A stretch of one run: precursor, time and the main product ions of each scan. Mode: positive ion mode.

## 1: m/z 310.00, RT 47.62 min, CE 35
174.89 5
176.94 13
179.89 5
201.86 14
202.83 5
203.89 22
204.68 2
208.04 8
209.00 10
209.83 3
210.04 4
210.99 6
224.78 3
239.81 4
240.07 3
243.99 32
244.92 19
245.92 57
246.87 15
266.87 9
267.83 73
268.82 5
280.78 10
281.00 10
281.86 100
282.87 13
283.86 3
287.87 3

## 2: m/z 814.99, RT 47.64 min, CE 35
242.00 12
244.00 4
343.92 12
345.89 17
347.91 7
437.92 76
438.82 8
438.99 8
439.91 100
440.85 11
441.07 8
441.87 20
455.36 4
457.38 4
457.68 4
531.89 12
533.89 14
535.92 4
616.84 3
619.06 7
651.12 3
720.65 3
738.22 4
738.68 5
763.95 3
771.33 3
796.37 4
797.15 5

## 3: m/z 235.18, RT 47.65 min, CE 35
85.96 100
86.98 5
194.91 2

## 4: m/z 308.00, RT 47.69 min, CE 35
167.00 2
174.87 16
176.91 7
179.99 4
201.89 38
202.87 5
207.96 12
209.01 11
215.96 4
222.90 4
237.90 3
243.95 95
244.95 23
245.96 4
260.93 2
265.83 73
266.77 8
279.91 100
280.96 12
281.77 2
281.91 3
288.00 3

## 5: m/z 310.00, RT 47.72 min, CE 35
174.98 8
176.88 12
179.87 3
201.88 12
202.74 3
202.94 4
203.87 25
208.05 5
208.97 8
209.17 8
209.95 6
210.86 4
211.08 3
243.94 32
244.95 19
245.95 74
246.87 18
252.92 4
265.86 3
266.82 6
267.83 57
268.86 8
280.91 11
281.90 100
282.88 12
288.00 6
288.54 4
296.68 3

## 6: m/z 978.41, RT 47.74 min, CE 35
286.87 3
419.09 13
435.10 7
437.04 13
437.83 3
551.06 53
552.13 9
553.20 3
567.13 27
568.00 8
568.17 7
569.09 58
570.15 13
714.28 16
715.20 7
715.54 4
728.04 3
792.77 12
827.33 10
828.18 3
845.31 4
846.33 100
847.31 45
848.30 11
863.25 12
864.15 4
878.20 6
960.41 6

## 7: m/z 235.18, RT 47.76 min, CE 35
85.91 100
86.89 4

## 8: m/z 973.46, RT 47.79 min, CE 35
310.05 21
328.08 100
329.07 6
392.06 12
392.27 17
410.04 37
427.88 17
441.98 13
487.86 6
488.19 7
505.94 6
524.01 20
541.86 24
542.25 8
559.88 32
560.89 6
574.00 6
673.69 6
691.82 6
912.67 9
912.81 8
928.73 5
936.46 6
945.13 6
947.58 24
954.59 8
955.10 10
955.36 6

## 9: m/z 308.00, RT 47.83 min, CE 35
174.89 11
176.96 3
179.87 3
180.11 2
201.86 32
202.89 4
203.18 2
207.96 8
209.01 10
215.99 3
222.81 3
237.91 3
243.95 100
244.92 24
245.82 3
246.04 3
265.82 64
266.85 8
279.87 97
280.96 9

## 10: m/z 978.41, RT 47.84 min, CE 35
419.05 16
420.07 4
435.02 7
437.05 16
551.09 62
552.12 14
553.08 3
567.10 30
568.06 6
569.14 60
570.14 13
571.04 3
582.13 5
714.28 20
715.19 9
715.53 4
845.00 3
845.23 4
846.23 100
847.28 39
848.28 13
863.36 10
864.23 4
878.27 7
934.27 5
960.28 4
960.57 3
961.27 3

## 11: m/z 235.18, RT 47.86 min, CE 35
85.95 100
86.92 4

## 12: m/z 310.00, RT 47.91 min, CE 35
174.77 5
174.93 5
176.94 14
179.94 3
201.96 16
202.92 6
203.98 25
204.91 3
208.03 6
208.99 8
210.08 5
210.95 4
211.10 6
218.00 3
225.02 5
239.96 4
243.96 27
245.01 18
246.00 72
246.98 21
252.90 2
265.79 3
266.82 8
267.87 61
268.92 5
280.95 14
281.96 100
282.91 14

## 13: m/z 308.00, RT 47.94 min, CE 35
174.91 12
176.99 4
179.86 5
180.08 3
201.83 37
202.79 5
208.01 8
209.03 15
216.11 3
237.87 4
238.92 3
243.98 99
244.95 29
245.82 3
246.01 3
265.89 61
266.89 5
279.87 100
280.94 13
281.76 2

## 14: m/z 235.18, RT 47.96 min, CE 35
85.93 100
86.98 5
194.91 2

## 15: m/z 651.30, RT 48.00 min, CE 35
436.12 8
437.14 2
479.85 4
480.08 4
494.08 10
495.07 3
583.19 2
601.05 6
602.13 2
619.18 100
620.13 30
632.03 17
633.03 6

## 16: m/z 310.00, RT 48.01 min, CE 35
174.95 7
176.91 12
179.95 4
201.83 14
202.78 4
203.00 3
203.87 19
207.99 6
208.99 10
209.99 6
210.94 5
218.00 3
224.81 3
239.94 4
243.96 41
244.92 20
245.95 78
246.90 22
252.86 2
253.00 2
265.74 3
265.93 2
266.75 9
267.82 71
268.87 6
280.92 15
281.90 100
282.93 14

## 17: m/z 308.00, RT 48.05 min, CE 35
158.94 2
174.87 14
176.83 3
176.99 3
179.94 4
201.92 35
202.82 3
208.01 9
208.96 15
215.96 4
237.80 5
243.95 98
245.03 32
245.95 5
265.82 66
266.90 6
279.92 100
280.97 16
281.92 3
285.96 5
290.39 3
290.92 2

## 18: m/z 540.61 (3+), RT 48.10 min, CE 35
481.89 3
482.17 2
491.15 16
491.40 13
491.84 4
497.65 11
498.10 2
509.59 16
510.09 8
521.01 2
525.47 7
525.98 8
555.23 2
582.75 4
626.23 2
679.74 3
680.22 5
680.78 2
736.29 95
736.75 100
737.21 35
737.91 5

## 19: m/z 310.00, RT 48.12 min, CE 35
174.85 4
176.90 10
177.26 2
179.93 2
201.90 10
202.89 4
203.87 22
205.01 2
207.95 4
208.94 8
209.98 5
210.93 3
217.82 2
224.82 4
239.92 4
243.93 26
244.91 19
245.96 58
246.95 13
266.79 6
267.78 48
268.85 5
280.92 14
281.91 100
282.89 10

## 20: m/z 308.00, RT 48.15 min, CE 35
105.77 2
174.86 12
177.01 3
180.06 5
201.93 37
202.97 5
207.92 7
208.95 11
215.86 3
216.00 4
222.87 3
237.77 3
243.99 94
245.00 21
245.95 5
265.88 57
266.87 7
279.99 100
280.95 13
281.94 2

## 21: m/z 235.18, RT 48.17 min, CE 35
85.96 100
86.95 5

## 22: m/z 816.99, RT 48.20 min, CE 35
241.97 10
243.92 5
343.87 9
345.86 16
347.83 11
437.88 44
438.99 9
439.87 100
440.83 17
440.99 17
441.91 51
442.81 6
442.99 5
443.89 4
456.97 4
457.30 6
457.56 6
531.90 7
533.86 16
534.80 3
535.82 7
618.97 8
620.95 4
736.12 4
736.72 3
781.82 3
786.23 4
786.37 6

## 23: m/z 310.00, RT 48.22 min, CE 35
174.92 5
176.87 15
179.87 2
201.91 13
202.91 5
203.86 19
208.01 9
208.90 9
209.12 6
209.98 5
210.97 6
217.90 3
224.94 2
239.87 5
243.99 39
244.97 26
246.00 68
246.95 16
265.63 2
265.91 2
266.45 2
266.83 6
267.82 58
268.92 6
279.90 3
280.92 14
281.87 100
282.91 13

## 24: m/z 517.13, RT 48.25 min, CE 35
268.95 100
270.00 15

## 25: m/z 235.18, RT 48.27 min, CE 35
85.95 100
86.91 6

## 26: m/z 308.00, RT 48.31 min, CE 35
174.80 12
176.90 5
177.17 2
179.96 5
201.94 35
202.89 3
208.00 6
209.05 12
210.09 3
215.83 2
216.04 3
222.85 3
237.88 4
243.95 80
244.97 26
245.91 5
246.09 4
265.82 57
266.82 9
268.00 3
279.99 100
280.93 12
281.95 7

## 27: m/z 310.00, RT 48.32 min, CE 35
174.74 4
174.90 4
176.89 13
180.00 3
201.94 14
202.90 5
203.90 23
207.97 5
208.99 7
210.02 5
210.90 3
217.90 2
224.91 3
239.92 3
243.95 27
244.98 18
245.99 60
246.96 14
265.82 3
266.65 4
266.81 4
267.15 2
267.82 49
268.90 5
280.95 10
281.92 100
282.92 12
301.03 2

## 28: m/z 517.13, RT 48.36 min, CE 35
269.00 100
270.00 14

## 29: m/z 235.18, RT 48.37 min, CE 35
85.99 100
86.96 5

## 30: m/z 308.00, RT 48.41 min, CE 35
174.91 17
176.96 3
179.90 5
201.90 36
202.84 3
208.09 8
209.02 10
210.00 2
222.90 5
237.89 5
243.99 100
244.96 31
246.02 5
265.90 63
266.90 9
279.91 100
280.92 13

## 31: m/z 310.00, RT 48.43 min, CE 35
174.94 7
176.84 8
179.94 3
201.91 13
202.88 4
203.92 26
204.89 3
208.05 7
209.04 6
209.83 5
210.07 6
210.99 5
218.00 3
239.92 6
241.91 3
243.92 37
244.89 17
245.95 70
246.86 14
265.94 3
266.87 9
267.82 62
268.72 6
280.97 14
281.93 100
282.91 11

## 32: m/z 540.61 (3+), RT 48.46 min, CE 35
404.67 3
453.74 2
456.16 3
482.14 4
491.28 18
495.00 4
497.69 8
498.14 3
509.46 11
509.67 10
510.56 2
525.00 2
525.29 4
525.49 8
525.80 7
555.10 2
555.26 2
582.60 4
583.19 3
626.19 2
679.72 5
679.91 4
680.17 5
736.27 100
736.74 86
737.22 29
737.71 3

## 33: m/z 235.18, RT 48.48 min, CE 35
85.92 100
87.00 5

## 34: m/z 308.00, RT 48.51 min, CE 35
174.91 12
176.68 2
176.87 3
177.08 3
179.76 2
180.05 2
201.87 28
202.86 3
208.06 7
209.00 16
215.93 3
222.74 3
237.91 3
243.92 96
244.93 29
246.01 3
265.86 60
266.89 6
267.77 3
279.91 100
280.90 12
281.91 3
282.07 3

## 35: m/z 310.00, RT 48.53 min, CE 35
174.87 5
175.84 2
176.86 13
179.92 4
181.96 2
201.90 13
202.94 6
203.87 28
204.92 2
207.99 6
209.06 10
210.00 6
210.92 4
218.04 4
224.82 4
239.92 5
243.92 32
244.95 23
245.95 64
246.91 18
265.93 2
266.86 9
267.81 70
268.83 8
280.92 13
281.87 100
282.90 14

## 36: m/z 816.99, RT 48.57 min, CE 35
241.93 7
243.96 5
343.88 10
345.89 21
347.86 8
437.95 33
438.96 8
439.90 100
440.95 17
441.90 39
442.86 3
443.87 4
457.00 3
457.28 6
457.56 6
459.71 4
531.86 6
533.73 13
533.91 16
534.91 4
535.18 3
535.76 4
618.94 7
621.00 4
720.63 3
736.37 4
744.08 3
797.84 3

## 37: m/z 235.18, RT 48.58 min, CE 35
85.98 100
86.98 5

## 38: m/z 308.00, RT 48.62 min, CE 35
174.94 11
177.02 3
179.90 4
201.90 31
202.85 5
208.00 6
209.02 13
210.04 3
215.87 4
222.83 2
237.78 3
238.03 3
243.99 99
245.01 27
245.85 3
265.83 59
266.91 7
279.92 100
280.90 12

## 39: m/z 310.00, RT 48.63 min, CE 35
174.91 4
175.92 2
176.95 10
180.03 3
201.91 12
202.74 4
202.94 4
203.90 24
207.97 6
208.98 7
210.03 4
211.06 3
217.94 3
224.86 3
239.87 5
243.98 27
245.01 16
245.99 69
246.95 17
265.89 2
266.87 8
267.91 49
268.87 10
281.00 12
281.91 100
282.90 10

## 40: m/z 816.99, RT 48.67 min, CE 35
242.04 10
243.93 6
341.80 3
342.01 4
343.90 9
345.90 16
347.74 5
347.93 4
437.86 46
438.88 6
439.87 100
440.85 17
441.87 41
442.95 6
443.66 4
443.86 10
455.47 5
457.31 4
457.67 5
459.37 3
531.86 7
533.87 11
535.92 6
619.01 8
621.07 3
728.58 3
736.26 6
786.19 3

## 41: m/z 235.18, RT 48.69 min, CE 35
85.90 100
86.93 4

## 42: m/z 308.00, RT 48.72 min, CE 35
174.86 9
176.97 4
179.99 6
201.92 32
202.94 3
207.92 9
209.00 13
215.81 2
216.00 2
222.94 2
237.95 4
243.98 87
245.01 25
246.02 3
265.82 57
266.87 8
279.95 100
280.92 11
281.96 2

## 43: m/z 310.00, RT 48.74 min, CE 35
174.82 4
176.92 9
179.99 3
201.91 15
202.99 5
203.91 18
204.93 2
207.96 5
209.00 10
209.84 3
210.04 3
211.04 5
224.95 2
239.79 3
240.00 3
243.96 30
244.93 20
245.99 60
246.98 14
253.01 2
265.87 3
266.85 6
267.90 60
268.85 9
280.96 14
281.91 100
282.95 10

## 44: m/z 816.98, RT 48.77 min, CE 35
241.95 7
243.90 6
261.87 3
341.92 3
343.87 6
345.82 17
347.89 5
437.87 39
438.90 11
439.87 100
440.86 12
441.83 49
442.80 4
443.82 3
455.49 3
457.03 4
457.35 5
531.62 3
531.95 7
533.82 15
534.79 3
534.99 3
535.96 7
618.97 5
619.17 5
770.80 3
786.19 3
797.22 3

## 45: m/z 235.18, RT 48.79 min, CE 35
85.95 100
86.91 6

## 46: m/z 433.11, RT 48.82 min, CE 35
287.00 100
287.99 14

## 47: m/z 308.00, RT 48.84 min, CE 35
174.89 13
176.95 3
180.01 5
201.86 33
202.87 4
207.96 10
208.96 11
216.04 4
222.81 3
237.92 4
243.91 96
244.91 26
245.90 2
265.83 71
266.81 6
279.92 100
280.91 13

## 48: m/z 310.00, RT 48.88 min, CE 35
174.99 5
176.91 11
179.94 3
201.94 13
202.90 7
203.91 23
204.83 2
208.03 8
209.06 8
210.04 6
210.77 2
210.99 4
216.05 2
224.89 2
239.87 4
244.02 34
245.00 25
245.99 69
246.96 19
266.91 7
267.84 71
268.87 5
280.92 12
281.90 100
282.88 16

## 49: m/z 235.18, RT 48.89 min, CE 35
85.92 100
86.99 6

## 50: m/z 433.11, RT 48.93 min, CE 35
287.00 100
287.96 13

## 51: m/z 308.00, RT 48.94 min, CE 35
174.91 13
176.97 8
179.95 6
201.86 35
202.85 4
208.06 8
209.01 14
210.00 4
222.92 3
237.82 4
243.99 84
244.96 24
245.92 2
246.05 3
265.89 62
266.87 9
279.91 100
280.95 10
290.91 3

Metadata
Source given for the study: Lotus japonicus
MS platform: LTQ-FT (Thermo Fisher Scientific)
Run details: tissue: leaf; ecotype: MG-20; organism: Lotus japonicus
Data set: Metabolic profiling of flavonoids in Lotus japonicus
